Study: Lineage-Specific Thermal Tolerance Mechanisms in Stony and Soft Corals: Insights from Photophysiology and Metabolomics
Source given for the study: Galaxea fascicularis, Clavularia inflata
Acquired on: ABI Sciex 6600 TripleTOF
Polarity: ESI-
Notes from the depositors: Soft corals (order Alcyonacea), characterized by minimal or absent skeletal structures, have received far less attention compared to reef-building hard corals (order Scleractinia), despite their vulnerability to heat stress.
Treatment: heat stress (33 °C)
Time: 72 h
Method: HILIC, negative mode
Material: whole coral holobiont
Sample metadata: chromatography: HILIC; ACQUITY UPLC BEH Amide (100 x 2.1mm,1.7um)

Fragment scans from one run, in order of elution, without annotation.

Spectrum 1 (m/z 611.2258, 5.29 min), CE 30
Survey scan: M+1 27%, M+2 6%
MZ=244.1878|INT=1 MZ=244.0810|INT=100 MZ=226.0755|INT=1 MZ=182.0775|INT=1 MZ=150.0544|INT=2

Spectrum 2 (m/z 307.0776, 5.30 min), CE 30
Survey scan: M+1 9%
MZ=244.0795|INT=23 MZ=200.0932|INT=12 MZ=185.0700|INT=6 MZ=182.0840|INT=13 MZ=168.0645|INT=12 MZ=167.0588|INT=85 MZ=150.0549|INT=100 MZ=142.0865|INT=7 MZ=110.0601|INT=6 MZ=61.9882|INT=95

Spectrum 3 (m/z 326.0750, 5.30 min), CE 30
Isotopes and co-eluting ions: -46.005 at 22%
MZ=267.0649|INT=40 MZ=266.0528|INT=40 MZ=264.0132|INT=100 MZ=251.0259|INT=58 MZ=251.0191|INT=26 MZ=209.0192|INT=36 MZ=209.0060|INT=47 MZ=150.0645|INT=40 MZ=150.0535|INT=90 MZ=141.0077|INT=49

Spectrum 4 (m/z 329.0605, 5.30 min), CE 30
MZ=248.9720|INT=68 MZ=244.0770|INT=14 MZ=226.0750|INT=34 MZ=185.0714|INT=25 MZ=182.0813|INT=24 MZ=167.0598|INT=82 MZ=150.0579|INT=100 MZ=61.9882|INT=27

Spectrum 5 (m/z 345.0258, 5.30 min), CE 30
MZ=309.0070|INT=48 MZ=283.0201|INT=23 MZ=231.9617|INT=10 MZ=168.0609|INT=26 MZ=167.0629|INT=62 MZ=150.0546|INT=100 MZ=101.9304|INT=7 MZ=85.9344|INT=6 MZ=72.9955|INT=29

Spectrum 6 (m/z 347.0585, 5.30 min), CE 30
MZ=271.0273|INT=38 MZ=257.9502|INT=28 MZ=248.9971|INT=18 MZ=248.9758|INT=73 MZ=208.0601|INT=100 MZ=193.0372|INT=44 MZ=190.0464|INT=64 MZ=175.0264|INT=38 MZ=149.0485|INT=28 MZ=137.9906|INT=54

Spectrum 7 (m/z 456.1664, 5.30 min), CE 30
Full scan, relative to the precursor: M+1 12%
MZ=244.0792|INT=100 MZ=226.0758|INT=15 MZ=211.0600|INT=8 MZ=211.0283|INT=50 MZ=200.0903|INT=11 MZ=185.0720|INT=4 MZ=168.0654|INT=3 MZ=167.0546|INT=9 MZ=150.0520|INT=3

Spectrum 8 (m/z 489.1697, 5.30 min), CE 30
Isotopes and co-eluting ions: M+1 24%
MZ=244.0827|INT=100 MZ=226.0705|INT=5 MZ=200.0923|INT=4 MZ=182.0824|INT=4 MZ=168.0655|INT=3 MZ=167.0581|INT=5 MZ=150.0561|INT=17

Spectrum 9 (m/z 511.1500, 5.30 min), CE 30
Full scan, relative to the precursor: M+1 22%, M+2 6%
MZ=511.1551|INT=31 MZ=266.1380|INT=2 MZ=266.0656|INT=7 MZ=248.0554|INT=6 MZ=244.0830|INT=100 MZ=226.0710|INT=3 MZ=200.0896|INT=3 MZ=182.0815|INT=3 MZ=168.0652|INT=3 MZ=150.0560|INT=10

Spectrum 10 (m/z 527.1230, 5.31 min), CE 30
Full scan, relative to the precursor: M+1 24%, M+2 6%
MZ=411.0893|INT=1 MZ=244.0811|INT=100 MZ=226.0729|INT=2 MZ=200.0911|INT=3 MZ=182.0768|INT=1 MZ=167.0555|INT=2 MZ=150.0556|INT=9

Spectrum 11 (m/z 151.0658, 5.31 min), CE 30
MZ=93.0363|INT=100

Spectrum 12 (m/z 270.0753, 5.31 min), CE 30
MZ=194.0604|INT=23 MZ=183.1336|INT=15 MZ=183.1266|INT=73 MZ=150.0498|INT=20 MZ=149.0462|INT=46 MZ=141.1036|INT=100 MZ=66.0018|INT=4 MZ=61.0074|INT=4 MZ=58.0433|INT=4 MZ=43.0003|INT=18

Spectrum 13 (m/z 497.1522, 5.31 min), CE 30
MZ=479.1500|INT=39 MZ=470.2168|INT=22 MZ=461.1387|INT=24 MZ=435.1469|INT=16 MZ=391.1653|INT=20 MZ=284.0911|INT=23 MZ=270.0761|INT=100 MZ=245.0765|INT=12 MZ=226.0785|INT=42 MZ=164.0754|INT=34

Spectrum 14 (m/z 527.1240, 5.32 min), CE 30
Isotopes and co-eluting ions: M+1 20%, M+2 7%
MZ=527.1270|INT=1 MZ=244.0811|INT=100 MZ=226.0722|INT=3 MZ=200.0892|INT=2 MZ=182.0808|INT=2 MZ=167.0589|INT=2 MZ=150.0557|INT=8

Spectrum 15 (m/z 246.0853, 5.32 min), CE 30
MZ=169.0610|INT=56 MZ=168.0544|INT=100 MZ=152.0621|INT=79 MZ=152.0487|INT=32 MZ=150.0541|INT=58 MZ=124.0465|INT=38 MZ=122.0349|INT=52 MZ=110.0572|INT=40 MZ=93.0324|INT=37 MZ=68.0143|INT=21

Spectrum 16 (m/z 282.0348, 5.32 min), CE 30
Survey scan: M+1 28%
MZ=209.0079|INT=32 MZ=167.0622|INT=43 MZ=166.0577|INT=64 MZ=166.0439|INT=100 MZ=154.0146|INT=55 MZ=136.9882|INT=91 MZ=127.0489|INT=37 MZ=110.0587|INT=47 MZ=108.0428|INT=23 MZ=69.0346|INT=28

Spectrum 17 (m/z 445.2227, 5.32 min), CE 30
MZ=427.2268|INT=28 MZ=380.1831|INT=100 MZ=366.1744|INT=17 MZ=320.9872|INT=40 MZ=267.0956|INT=15 MZ=244.0810|INT=63 MZ=182.0755|INT=30 MZ=168.0599|INT=12 MZ=162.0235|INT=17 MZ=150.0555|INT=30

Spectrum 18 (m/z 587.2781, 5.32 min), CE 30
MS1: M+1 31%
MZ=587.2830|INT=100 MZ=569.2579|INT=4 MZ=557.2955|INT=5 MZ=557.2830|INT=1 MZ=557.2578|INT=5

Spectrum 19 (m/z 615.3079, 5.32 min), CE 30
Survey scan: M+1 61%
MZ=615.3066|INT=100 MZ=585.3713|INT=1 MZ=571.2848|INT=21

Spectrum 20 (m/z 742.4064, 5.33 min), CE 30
MZ=698.4058|INT=8 MZ=698.3784|INT=100 MZ=615.3082|INT=14

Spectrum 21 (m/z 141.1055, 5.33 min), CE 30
MZ=78.9186|INT=4 MZ=59.0150|INT=100 MZ=58.8334|INT=6

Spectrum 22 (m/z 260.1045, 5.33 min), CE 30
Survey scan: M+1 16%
MZ=218.0983|INT=100 MZ=162.0173|INT=43 MZ=145.0947|INT=82 MZ=137.0712|INT=20 MZ=87.0588|INT=32 MZ=72.9925|INT=29 MZ=72.9697|INT=29 MZ=59.0122|INT=65 MZ=48.9756|INT=47

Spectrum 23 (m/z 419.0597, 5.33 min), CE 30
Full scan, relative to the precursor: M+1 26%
MZ=419.0644|INT=100 MZ=375.1766|INT=14 MZ=359.0390|INT=86 MZ=320.8240|INT=19 MZ=231.0265|INT=16 MZ=220.8810|INT=16 MZ=145.0120|INT=88 MZ=112.9875|INT=19 MZ=84.9932|INT=19 MZ=59.0144|INT=38

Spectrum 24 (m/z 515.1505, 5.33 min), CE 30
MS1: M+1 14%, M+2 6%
MZ=244.0829|INT=100 MZ=226.0740|INT=3 MZ=226.0645|INT=4 MZ=200.0914|INT=3 MZ=182.0813|INT=7 MZ=167.0579|INT=6 MZ=162.0229|INT=100 MZ=150.0553|INT=10 MZ=142.0510|INT=16

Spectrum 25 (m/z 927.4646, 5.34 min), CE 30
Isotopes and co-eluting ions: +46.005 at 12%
MZ=927.4753|INT=100 MZ=883.4614|INT=2

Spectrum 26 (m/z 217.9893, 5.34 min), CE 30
MZ=157.9889|INT=100 MZ=60.0168|INT=62 MZ=59.0141|INT=43

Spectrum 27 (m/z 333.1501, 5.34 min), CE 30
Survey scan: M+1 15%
MZ=61.9886|INT=100

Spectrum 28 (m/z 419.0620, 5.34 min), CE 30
MZ=419.0562|INT=100 MZ=359.0433|INT=57 MZ=320.8322|INT=81 MZ=220.8935|INT=11 MZ=182.9182|INT=30 MZ=145.0105|INT=41 MZ=109.0311|INT=31 MZ=59.0122|INT=12

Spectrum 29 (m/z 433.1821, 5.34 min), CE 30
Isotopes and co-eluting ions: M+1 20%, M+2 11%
MZ=183.1356|INT=1 MZ=162.0203|INT=100

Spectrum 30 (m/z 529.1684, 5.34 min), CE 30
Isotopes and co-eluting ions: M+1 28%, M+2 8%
MZ=162.0202|INT=100 MZ=142.0474|INT=44
